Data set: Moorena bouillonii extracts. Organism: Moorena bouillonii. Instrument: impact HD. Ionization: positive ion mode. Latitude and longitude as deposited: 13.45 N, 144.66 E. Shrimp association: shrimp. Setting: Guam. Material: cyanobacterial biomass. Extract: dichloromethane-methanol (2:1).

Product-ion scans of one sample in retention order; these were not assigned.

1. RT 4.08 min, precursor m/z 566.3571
[291.168, 100]
[346.190, 50]
[292.171, 17]
[205.089, 14]
[530.379, 13]
[260.111, 12]
[347.192, 10]
[220.114, 9]
[206.096, 8]
[162.067, 7]

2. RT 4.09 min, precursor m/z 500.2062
[404.205, 100]
[406.202, 57]
[432.201, 43]
[368.227, 34]
[405.209, 24]
[440.183, 23]
[434.199, 21]
[442.180, 20]
[162.090, 17]
[396.223, 15]

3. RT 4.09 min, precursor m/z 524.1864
[404.205, 100]
[406.202, 62]
[368.227, 53]
[405.209, 23]
[486.210, 20]
[370.225, 17]
[450.233, 13]
[407.206, 13]
[369.230, 12]
[488.208, 12]

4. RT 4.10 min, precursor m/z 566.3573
[291.168, 100]
[292.172, 16]
[205.089, 14]
[346.189, 12]
[530.379, 11]
[220.114, 9]
[206.096, 8]
[162.067, 8]
[528.364, 6]
[208.113, 5]

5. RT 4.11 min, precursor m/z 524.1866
[404.205, 100]
[406.203, 60]
[368.227, 50]
[405.209, 23]
[486.211, 21]
[407.206, 15]
[370.224, 15]
[450.233, 14]
[488.209, 12]
[369.230, 12]

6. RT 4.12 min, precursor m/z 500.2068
[404.205, 100]
[406.203, 55]
[432.201, 40]
[368.227, 34]
[434.198, 23]
[405.209, 22]
[440.183, 22]
[442.181, 21]
[162.091, 16]
[396.222, 10]

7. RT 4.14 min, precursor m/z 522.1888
[404.205, 100]
[406.203, 57]
[368.227, 51]
[405.208, 26]
[486.211, 20]
[370.225, 13]
[450.233, 13]
[488.208, 12]
[369.230, 10]
[407.206, 9]

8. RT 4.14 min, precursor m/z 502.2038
[404.205, 100]
[406.202, 61]
[432.200, 42]
[368.227, 34]
[405.209, 24]
[434.199, 23]
[440.183, 22]
[442.181, 20]
[162.090, 18]
[407.205, 14]

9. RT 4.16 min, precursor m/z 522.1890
[404.205, 100]
[406.202, 59]
[368.227, 51]
[405.209, 23]
[486.212, 18]
[450.233, 14]
[370.225, 13]
[488.208, 10]
[369.230, 7]
[407.206, 7]

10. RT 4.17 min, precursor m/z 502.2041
[404.206, 100]
[406.202, 55]
[432.201, 35]
[368.228, 31]
[440.183, 20]
[405.207, 19]
[434.199, 17]
[162.090, 14]
[442.181, 13]
[396.222, 12]

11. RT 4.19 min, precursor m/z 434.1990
[380.210, 100]
[398.221, 34]
[382.207, 30]
[381.213, 27]
[344.231, 19]
[153.038, 12]
[400.219, 9]
[399.224, 7]
[434.198, 6]
[383.212, 5]

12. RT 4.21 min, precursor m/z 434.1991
[380.210, 100]
[398.220, 32]
[382.207, 30]
[381.213, 25]
[344.231, 16]
[153.037, 11]
[400.218, 10]
[399.224, 7]
[383.210, 6]
[434.198, 5]

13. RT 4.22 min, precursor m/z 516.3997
[516.399, 100]
[430.325, 69]
[431.326, 18]
[432.329, 2]
[478.215, 2]

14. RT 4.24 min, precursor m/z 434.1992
[380.210, 100]
[382.207, 32]
[398.221, 28]
[381.213, 26]
[344.232, 20]
[153.038, 15]
[400.218, 9]
[399.224, 6]
[383.210, 6]
[166.047, 5]

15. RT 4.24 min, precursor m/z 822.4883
[156.079, 100]
[822.490, 80]
[580.320, 38]
[495.266, 33]
[213.141, 27]
[128.082, 22]
[243.157, 20]
[355.155, 19]
[389.144, 18]
[100.082, 17]

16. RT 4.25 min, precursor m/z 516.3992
[516.399, 100]
[430.324, 70]
[431.328, 22]
[277.148, 5]
[264.229, 5]
[111.015, 5]
[396.259, 4]
[367.202, 4]

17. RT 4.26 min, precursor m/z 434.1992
[380.209, 100]
[382.207, 30]
[398.221, 28]
[381.213, 24]
[344.231, 19]
[153.037, 14]
[400.218, 9]
[399.224, 6]
[434.198, 5]
[383.211, 4]

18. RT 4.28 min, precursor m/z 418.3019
[350.297, 100]
[386.275, 40]
[364.312, 36]
[351.299, 24]
[400.292, 21]
[120.075, 18]
[387.279, 17]
[388.273, 15]
[418.301, 8]
[365.314, 7]

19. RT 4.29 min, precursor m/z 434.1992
[380.210, 100]
[382.207, 32]
[398.221, 29]
[381.213, 25]
[344.231, 19]
[153.038, 15]
[400.219, 10]
[399.224, 7]
[383.211, 5]
[166.047, 5]

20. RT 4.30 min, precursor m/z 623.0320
[623.031, 100]
[540.004, 81]
[477.985, 31]
[558.014, 26]
[393.963, 18]
[475.989, 17]
[455.982, 13]
[413.971, 11]
[415.966, 11]
[538.256, 11]

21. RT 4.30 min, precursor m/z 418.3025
[350.296, 100]
[364.312, 29]
[386.274, 24]
[351.300, 22]
[120.075, 14]
[382.322, 9]
[400.292, 8]
[388.272, 7]
[365.316, 7]
[387.278, 5]

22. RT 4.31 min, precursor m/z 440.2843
[404.306, 100]
[382.207, 94]
[383.210, 54]
[405.310, 27]
[400.217, 26]
[381.214, 22]
[384.207, 17]
[153.037, 14]
[345.236, 12]
[344.230, 11]

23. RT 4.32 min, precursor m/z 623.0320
[623.032, 100]
[540.004, 91]
[477.985, 35]
[558.016, 29]
[393.963, 21]
[475.990, 20]
[455.983, 17]
[413.970, 15]
[415.966, 13]
[331.944, 11]

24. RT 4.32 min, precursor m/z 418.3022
[350.296, 100]
[364.313, 36]
[351.300, 24]
[120.075, 13]
[386.274, 12]
[382.323, 7]
[365.317, 7]
[400.290, 5]
[88.045, 4]
[388.273, 4]

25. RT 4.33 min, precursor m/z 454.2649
[372.258, 100]
[336.280, 75]
[374.257, 35]
[373.262, 24]
[337.284, 16]
[418.289, 7]
[375.258, 6]
[454.264, 4]

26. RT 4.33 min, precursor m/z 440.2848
[404.306, 100]
[405.310, 22]
[382.209, 14]
[383.211, 7]
[400.220, 6]
[406.314, 4]
[153.037, 3]

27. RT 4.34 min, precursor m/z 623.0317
[623.032, 100]
[540.004, 86]
[477.985, 34]
[558.015, 28]
[393.963, 20]
[475.990, 17]
[455.983, 16]
[413.970, 12]
[415.967, 11]
[331.944, 10]

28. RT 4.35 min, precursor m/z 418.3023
[350.297, 100]
[364.312, 34]
[351.299, 25]
[120.075, 15]
[386.275, 14]
[365.317, 10]
[382.324, 7]
[388.272, 5]
[102.062, 5]
[418.303, 4]

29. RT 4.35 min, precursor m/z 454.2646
[336.280, 100]
[372.259, 73]
[337.283, 27]
[374.257, 21]
[373.262, 18]
[418.288, 10]
[375.258, 3]
[454.262, 3]

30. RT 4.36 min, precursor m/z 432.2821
[336.280, 100]
[372.257, 83]
[364.277, 42]
[337.284, 30]
[400.254, 28]
[374.257, 25]
[380.210, 18]
[373.262, 16]
[162.090, 12]
[365.278, 10]

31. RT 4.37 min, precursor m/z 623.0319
[623.031, 100]
[540.004, 94]
[477.986, 34]
[558.014, 29]
[393.964, 22]
[475.990, 20]
[455.983, 19]
[413.970, 13]
[415.966, 13]
[331.945, 12]

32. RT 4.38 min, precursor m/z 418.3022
[350.296, 100]
[364.312, 32]
[351.299, 22]
[120.075, 15]
[386.275, 13]
[365.315, 7]
[382.323, 6]
[387.276, 5]
[418.304, 5]
[400.290, 4]

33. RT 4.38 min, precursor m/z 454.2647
[372.258, 100]
[336.280, 88]
[374.255, 31]
[373.262, 28]
[337.284, 19]
[418.288, 8]
[375.259, 5]
[454.265, 4]

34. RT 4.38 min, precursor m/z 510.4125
[263.223, 100]
[109.037, 26]
[264.227, 23]
[458.396, 22]
[289.241, 10]
[170.131, 10]
[459.397, 8]
[135.054, 6]
[153.104, 6]
[245.211, 5]

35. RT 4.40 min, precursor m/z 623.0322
[623.031, 100]
[540.005, 97]
[477.985, 38]
[558.015, 34]
[393.964, 24]
[475.990, 23]
[455.983, 20]
[413.971, 14]
[415.967, 13]
[331.944, 13]

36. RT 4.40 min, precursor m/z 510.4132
[263.223, 100]
[109.036, 22]
[264.227, 22]
[458.394, 16]
[289.239, 11]
[170.132, 10]
[153.103, 7]
[135.056, 7]
[459.398, 6]
[245.211, 5]

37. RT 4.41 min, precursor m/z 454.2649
[336.280, 100]
[372.258, 75]
[337.283, 26]
[374.256, 25]
[373.262, 19]
[418.287, 12]

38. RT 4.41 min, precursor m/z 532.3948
[346.189, 100]
[260.112, 37]
[347.193, 26]
[530.320, 12]
[291.169, 11]
[500.369, 10]
[261.114, 7]
[532.393, 6]
[514.382, 5]
[428.306, 4]

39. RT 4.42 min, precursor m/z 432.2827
[336.280, 100]
[372.259, 61]
[364.278, 37]
[400.252, 24]
[337.284, 23]
[373.260, 20]
[374.255, 16]
[162.091, 9]
[102.063, 7]
[402.253, 7]

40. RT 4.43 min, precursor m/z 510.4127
[263.223, 100]
[264.226, 24]
[109.037, 21]
[458.395, 16]
[170.133, 15]
[289.241, 11]
[153.104, 10]
[135.055, 7]
[137.035, 7]
[459.394, 7]

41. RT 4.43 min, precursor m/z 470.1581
[414.172, 100]
[378.194, 68]
[416.171, 53]
[432.181, 38]
[415.175, 25]
[380.192, 21]
[434.179, 21]
[153.037, 16]
[379.197, 16]
[417.171, 13]

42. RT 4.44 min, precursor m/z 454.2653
[336.280, 100]
[337.284, 22]
[372.260, 21]
[418.284, 8]
[374.257, 6]
[373.265, 3]

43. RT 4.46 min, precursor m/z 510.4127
[263.223, 100]
[109.036, 32]
[153.103, 23]
[264.227, 22]
[170.133, 18]
[458.394, 17]
[289.240, 12]
[135.055, 10]
[137.035, 9]
[84.048, 8]

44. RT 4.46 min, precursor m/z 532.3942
[291.168, 100]
[346.190, 94]
[530.321, 74]
[260.112, 32]
[205.089, 20]
[292.171, 17]
[347.194, 16]
[206.097, 12]
[162.068, 12]
[500.370, 8]

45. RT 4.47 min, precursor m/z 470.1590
[414.171, 100]
[378.194, 60]
[416.170, 60]
[432.181, 39]
[408.218, 27]
[415.177, 24]
[380.192, 22]
[434.178, 21]
[379.197, 17]
[436.212, 14]

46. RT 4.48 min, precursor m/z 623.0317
[623.031, 100]
[540.004, 95]
[477.985, 38]
[558.016, 31]
[393.963, 21]
[475.990, 20]
[455.982, 19]
[413.970, 14]
[415.966, 12]
[331.944, 12]

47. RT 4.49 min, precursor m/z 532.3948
[291.168, 100]
[530.321, 86]
[205.089, 23]
[292.172, 21]
[496.374, 20]
[346.190, 19]
[162.067, 10]
[206.097, 10]
[497.378, 9]
[532.402, 7]

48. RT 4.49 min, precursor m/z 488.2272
[406.220, 100]
[370.243, 78]
[408.218, 61]
[407.224, 26]
[372.241, 22]
[371.248, 16]
[409.221, 13]
[452.250, 8]
[488.225, 7]
[410.213, 6]

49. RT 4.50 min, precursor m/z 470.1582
[414.172, 100]
[408.218, 93]
[378.195, 90]
[416.169, 72]
[436.215, 48]
[432.182, 46]
[372.241, 37]
[434.179, 31]
[380.192, 29]
[370.243, 28]

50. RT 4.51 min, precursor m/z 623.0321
[623.032, 100]
[540.004, 92]
[477.985, 35]
[558.015, 31]
[393.964, 23]
[475.990, 20]
[455.983, 20]
[413.971, 15]
[415.966, 14]
[331.944, 12]

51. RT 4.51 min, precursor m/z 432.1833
[396.205, 100]
[398.202, 33]
[360.227, 29]
[397.209, 27]
[182.043, 8]
[169.034, 7]
[361.230, 6]
[432.184, 5]
[399.206, 4]

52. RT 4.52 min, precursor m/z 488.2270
[406.220, 100]
[370.243, 72]
[408.218, 61]
[407.225, 28]
[372.240, 23]
[371.245, 18]
[409.221, 11]
[452.249, 8]
[488.224, 4]
[373.247, 4]

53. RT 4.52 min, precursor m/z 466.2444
[406.220, 100]
[370.243, 77]
[408.218, 68]
[434.216, 45]
[398.239, 28]
[407.225, 28]
[162.090, 28]
[436.214, 27]
[372.242, 25]
[371.246, 24]

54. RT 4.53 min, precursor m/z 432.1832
[396.205, 100]
[398.203, 32]
[397.208, 25]
[360.227, 23]
[169.034, 9]
[182.043, 8]
[399.206, 6]
[361.230, 6]
[432.182, 4]
[126.011, 3]

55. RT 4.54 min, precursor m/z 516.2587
[362.297, 100]
[398.275, 77]
[444.303, 40]
[363.300, 25]
[400.273, 21]
[480.281, 17]
[399.278, 16]
[445.307, 9]
[401.277, 4]
[482.279, 4]

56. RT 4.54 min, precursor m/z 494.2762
[398.275, 100]
[362.297, 65]
[426.271, 39]
[400.274, 26]
[434.252, 26]
[399.278, 26]
[390.293, 24]
[162.090, 18]
[363.300, 16]
[436.251, 15]

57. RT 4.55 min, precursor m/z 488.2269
[406.220, 100]
[370.242, 71]
[408.219, 70]
[407.225, 25]
[372.241, 19]
[409.225, 14]
[371.245, 14]
[410.217, 8]
[452.248, 7]
[488.231, 6]

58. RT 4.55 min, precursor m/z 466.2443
[406.221, 100]
[370.242, 79]
[408.216, 61]
[434.216, 34]
[398.238, 32]
[436.214, 27]
[407.223, 27]
[371.248, 24]
[162.090, 20]
[372.241, 20]

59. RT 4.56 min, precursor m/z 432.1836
[396.205, 100]
[398.202, 32]
[397.208, 26]
[360.227, 21]
[169.034, 9]
[182.043, 9]
[399.205, 6]
[361.230, 5]
[432.183, 4]
[126.011, 4]

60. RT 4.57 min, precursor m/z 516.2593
[398.275, 100]
[362.297, 42]
[400.273, 27]
[399.279, 25]
[480.281, 21]
[444.303, 16]
[363.300, 10]
[482.279, 6]
[401.276, 6]
[481.285, 5]
